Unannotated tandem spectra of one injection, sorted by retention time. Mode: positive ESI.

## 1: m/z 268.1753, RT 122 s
strong (>30%): 250.1064
medium (5-30%): 52.0776 61.0545 64.0128 72.0690 105.0484 135.0619 143.1865 175.1478 199.0777 211.0368 222.1107 244.8830

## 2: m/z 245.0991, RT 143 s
strong (>30%): 245.0979
weak (<5%): 54.0471 98.9087 99.0643 106.0261 108.0073 125.8769 148.1127 150.1434 171.0477 181.2285 185.0952 187.1120 187.2215 197.2330 199.1115 199.1485 203.1063 217.1575 227.1072 227.1413

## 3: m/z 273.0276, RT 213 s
strong (>30%): 156.0107 158.0061 273.0263
medium (5-30%): 108.0437 116.0271 157.0143
weak (<5%): 68.0489 118.0227 174.0212 176.0166

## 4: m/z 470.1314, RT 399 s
strong (>30%): 323.1374 470.1292
medium (5-30%): 202.1211 307.1429 324.1433
weak (<5%): 216.1008 295.1421 444.0342

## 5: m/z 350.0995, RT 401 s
strong (>30%): 350.0987
medium (5-30%): 54.0543 111.0702 154.9886 211.8599 227.2351 265.8592 322.0624 323.3981
weak (<5%): 317.1869

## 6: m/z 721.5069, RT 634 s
strong (>30%): 721.5027
medium (5-30%): 184.0733 385.2878 429.3131
weak (<5%): 58.0775 69.9907 119.0261 152.8483 167.1126 259.0315 259.1742 263.0034 327.9711 425.6875 520.0872 581.3635 657.2451 676.8590

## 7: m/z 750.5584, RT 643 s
strong (>30%): 453.2170 579.3571 705.4975
medium (5-30%): 71.0840 85.0993 327.0764
weak (<5%): 184.0722

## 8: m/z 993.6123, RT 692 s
strong (>30%): 993.6057
medium (5-30%): 313.2376 481.2754 535.3214 681.3749 735.4188
weak (<5%): 71.9113 133.9190 182.0179 201.1120 210.2408 401.2144 496.8067 524.4869 584.8208 586.8479 774.1774 778.7597 805.3491 810.7230 881.4783 936.6907

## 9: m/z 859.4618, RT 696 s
strong (>30%): 583.2495 603.2185 859.4544
medium (5-30%): 270.9850 301.2109 321.1784 329.0246 555.2162
weak (<5%): 229.0313 288.9954 355.2214 441.2946 525.4111 584.2425

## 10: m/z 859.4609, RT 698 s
strong (>30%): 583.2498 603.2183 859.4565
medium (5-30%): 270.9854 321.1788 329.0260 555.2196
weak (<5%): 67.0239 288.9958 301.2113 584.2507 604.2150

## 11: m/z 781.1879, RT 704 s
strong (>30%): 781.1839
medium (5-30%): 553.1978
weak (<5%): 170.9456 177.0892 195.0004 320.9843 328.1135 380.1725 385.7538 464.5289 555.2054 573.9094 634.1233 711.9927 766.0107

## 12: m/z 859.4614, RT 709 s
strong (>30%): 583.2491 603.2184 859.4545
medium (5-30%): 270.9842 321.1769 329.0260
weak (<5%): 65.8942 102.9912 208.9482 301.2100 312.6613 464.4789 510.7945 555.2125 768.1373

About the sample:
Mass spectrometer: LTQ Orbitrap Elite
Run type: pooled QC
Data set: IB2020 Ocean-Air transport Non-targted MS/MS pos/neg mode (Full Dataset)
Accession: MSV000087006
